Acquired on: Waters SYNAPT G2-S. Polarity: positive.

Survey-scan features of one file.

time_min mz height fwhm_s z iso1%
10.56 409.403 4.3e3 10 - -
10.58 885.768 8.1e3 9 - -
10.58 1061.284 7.1e3 60 - -
10.58 854.729 5.5e3 23 - -
10.58 799.744 5.0e3 12 - -
10.58 587.501 4.9e3 11 - -
10.58 684.574 4.8e3 26 - -
10.58 883.770 4.6e3 6 - -
10.58 800.676 4.2e3 13 - -
10.58 399.324 4.2e3 62 - -
10.59 929.721 4.7e3 12 - -
10.61 1133.310 7.2e3 17 1 41
10.61 801.689 6.7e3 19 - -
10.61 787.673 5.4e3 15 - -
10.61 907.710 4.1e3 13 - -
10.63 855.738 6.7e3 32 - -
10.63 914.810 5.7e3 20 - -
10.63 577.588 5.4e3 17 - -
10.63 754.212 4.9e3 14 - -
10.63 985.779 4.7e3 10 - -
10.63 629.548 4.0e3 8 - -
10.64 814.644 5.4e3 15 - -
10.64 442.324 4.0e3 23 - -
10.64 686.552 3.6e3 21 - -
10.66 853.722 8.3e3 21 - -
10.66 815.706 5.7e3 24 1 80
10.66 959.879 4.7e3 36 - -
10.66 936.745 4.4e3 52 - -
10.66 617.547 4.3e3 17 - -
10.66 356.069 3.4e3 70 - -
10.68 841.723 6.9e3 19 - -
10.68 591.604 5.2e3 16 - -
10.68 372.346 3.0e3 30 - -
10.70 663.451 5.5e3 9 - -
10.70 680.579 3.8e3 20 - -
10.71 916.827 8.2e3 24 1 59
10.71 958.874 7.5e3 40 - -
10.71 928.824 6.8e3 20 1 66
10.71 927.794 5.8e3 6 - -
10.71 954.833 4.9e3 17 - -
10.71 752.744 4.7e3 20 - -
10.71 843.737 4.1e3 19 - -
10.71 339.344 3.9e3 78 - -
10.71 699.592 3.4e3 9 - -
10.71 992.880 3.3e3 10 - -
10.71 883.768 3.1e3 13 - -
10.71 999.687 2.8e3 12 - -
10.73 606.551 7.5e3 34 - -
10.75 829.722 6.0e3 30 - -
10.75 631.561 4.3e3 28 - -
10.76 937.748 3.9e3 17 - -
10.76 957.675 3.5e3 16 - -
10.83 813.644 4.2e3 8 - -
10.83 705.489 3.1e3 13 - -
10.84 880.835 6.3e3 7 - -
10.84 789.640 5.3e3 9 - -
10.84 619.562 4.6e3 33 - -
10.84 944.857 3.5e3 13 - -
10.84 955.826 3.0e3 6 - -
10.84 400.379 2.6e3 14 - -
10.86 833.680 4.7e3 26 - -
10.88 861.712 7.3e3 23 - -
10.88 747.545 4.5e3 19 - -
10.90 912.743 6.5e3 24 - -
10.90 633.579 4.4e3 45 - -
10.90 814.631 3.8e3 22 - -
10.90 691.487 3.4e3 9 - -
10.91 875.729 5.8e3 30 - -
10.91 939.770 5.8e3 28 - -
10.91 827.638 5.0e3 13 - -
10.91 499.105 2.6e3 7 - -
10.93 867.815 8.2e3 35 - -
10.93 621.579 5.5e3 47 - -
10.93 937.756 4.4e3 15 - -
10.93 904.689 3.3e3 13 - -
10.93 794.260 3.2e3 7 - -
10.93 659.477 3.1e3 4 - -
10.93 497.233 2.6e3 19 - -
10.95 854.803 6.0e3 20 - -
10.95 780.249 3.4e3 8 - -
10.96 700.569 3.5e3 9 - -
10.96 951.779 3.1e3 13 - -
10.96 717.510 3.0e3 18 - -
10.98 893.830 8.2e3 34 - -
10.98 919.846 6.0e3 41 - -
10.98 608.565 4.9e3 46 - -
10.98 636.595 4.1e3 20 - -
10.98 272.258 2.8e3 12 - -
10.98 779.691 2.4e3 11 - -
11.00 965.782 2.7e3 13 - -
11.02 933.862 8.2e3 45 - -
11.02 926.758 7.5e3 26 - -
11.02 814.639 4.1e3 8 - -
11.02 896.708 3.8e3 10 - -
11.02 940.776 3.6e3 19 - -
11.02 944.859 2.9e3 11 - -
11.02 706.501 2.8e3 13 - -
11.02 670.558 2.3e3 15 - -
11.03 256.263 3.8e3 76 - -
11.03 868.681 3.5e3 15 - -
11.03 577.369 2.6e3 6 - -
11.03 857.746 2.3e3 7 - -
11.05 888.741 6.4e3 35 - -
11.05 647.595 3.7e3 39 - -
11.07 284.294 3.7e3 69 - -
11.07 773.606 2.9e3 8 - -
11.07 943.694 2.8e3 10 - -
11.08 923.744 6.7e3 16 - -
11.08 789.637 5.5e3 10 - -
11.08 939.777 4.6e3 8 - -
11.08 961.894 4.4e3 48 - -
11.08 662.611 3.3e3 19 - -
11.08 576.408 3.2e3 61 - -
11.08 798.742 2.6e3 8 - -
11.08 622.583 2.6e3 9 - -
11.10 282.279 2.9e3 50 - -
11.10 964.710 2.9e3 17 - -
11.12 881.831 8.5e3 34 - -
11.12 635.594 6.8e3 61 - -
11.12 661.610 4.7e3 45 - -
11.12 875.737 4.4e3 15 - -
11.12 895.846 4.2e3 37 - -
11.12 565.559 3.6e3 26 - -
11.12 957.810 3.4e3 12 - -
11.12 282.051 3.3e3 39 - -
11.12 860.662 2.5e3 8 - -
11.14 941.787 7.2e3 39 - -
11.14 411.372 6.6e3 87 - -
11.14 857.710 6.2e3 10 1 61
11.14 953.788 5.6e3 41 1 73
11.14 947.878 4.5e3 35 - -
11.14 421.233 2.8e3 7 - -
11.14 716.436 2.5e3 12 - -
11.14 794.260 2.4e3 10 - -
11.16 1013.666 5.1e3 74 - -
11.16 684.570 4.3e3 11 - -
11.16 593.439 3.3e3 13 - -
11.16 332.456 3.2e3 16 - -
11.16 728.591 3.1e3 21 - -
11.16 788.602 2.9e3 9 - -
11.16 369.383 2.7e3 34 - -
11.18 928.776 6.3e3 37 - -
11.18 1077.314 4.8e3 12 - -
11.18 982.821 3.2e3 26 - -
11.18 444.330 3.0e3 55 - -
11.18 936.562 2.9e3 22 - -
11.18 344.315 2.8e3 31 - -
11.18 739.238 2.1e3 9 - -
11.20 894.841 7.7e3 35 - -
11.20 636.596 3.7e3 39 - -
11.20 775.615 3.7e3 23 - -
11.20 343.310 3.2e3 53 - -
11.20 693.456 2.2e3 8 - -
11.22 902.758 7.3e3 36 - -
11.22 835.755 6.4e3 32 - -
11.22 929.717 2.7e3 7 - -
11.22 689.485 2.2e3 8 - -
11.23 960.888 7.2e3 57 - -
11.23 946.874 6.2e3 40 - -
11.23 916.776 4.4e3 32 - -
11.23 926.754 3.9e3 12 - -
11.23 900.757 3.8e3 5 - -
11.23 968.808 3.1e3 25 - -
11.23 893.693 2.6e3 14 - -
11.25 908.856 8.7e3 47 - -
11.25 735.516 3.1e3 28 - -
11.25 689.640 2.9e3 24 - -
11.25 504.106 2.8e3 39 - -
11.27 788.615 5.3e3 7 - -
11.27 675.625 4.0e3 49 - -
11.27 707.478 2.4e3 12 - -
11.28 967.802 4.8e3 40 - -
11.28 931.794 2.1e3 6 - -
11.30 935.877 7.4e3 48 - -
11.30 897.719 6.7e3 24 - -
11.30 909.861 5.3e3 41 - -
11.30 908.869 5.0e3 9 - -
11.30 363.309 2.9e3 50 - -
11.30 510.289 2.9e3 36 - -
11.30 717.507 2.4e3 24 - -
11.32 804.485 2.7e3 9 - -
11.32 761.569 2.5e3 12 - -
11.32 371.227 2.3e3 7 - -
11.34 705.502 6.1e3 37 - -
11.34 956.806 6.0e3 21 - -
11.34 930.786 5.6e3 19 - -
11.34 922.881 5.1e3 9 1 65
11.34 655.102 4.3e3 47 - -
11.34 519.136 4.2e3 48 - -
11.34 720.519 3.0e3 19 - -
11.34 612.502 2.4e3 9 - -
11.34 1132.306 2.3e3 5 - -
11.35 915.772 6.7e3 25 - -
11.35 754.221 6.6e3 10 - -
11.35 862.782 6.0e3 20 - -
11.35 942.790 5.1e3 39 - -
11.35 930.795 4.5e3 28 - -
11.35 706.129 4.3e3 67 - -
11.35 853.166 3.2e3 28 - -
11.35 1014.667 3.1e3 20 - -
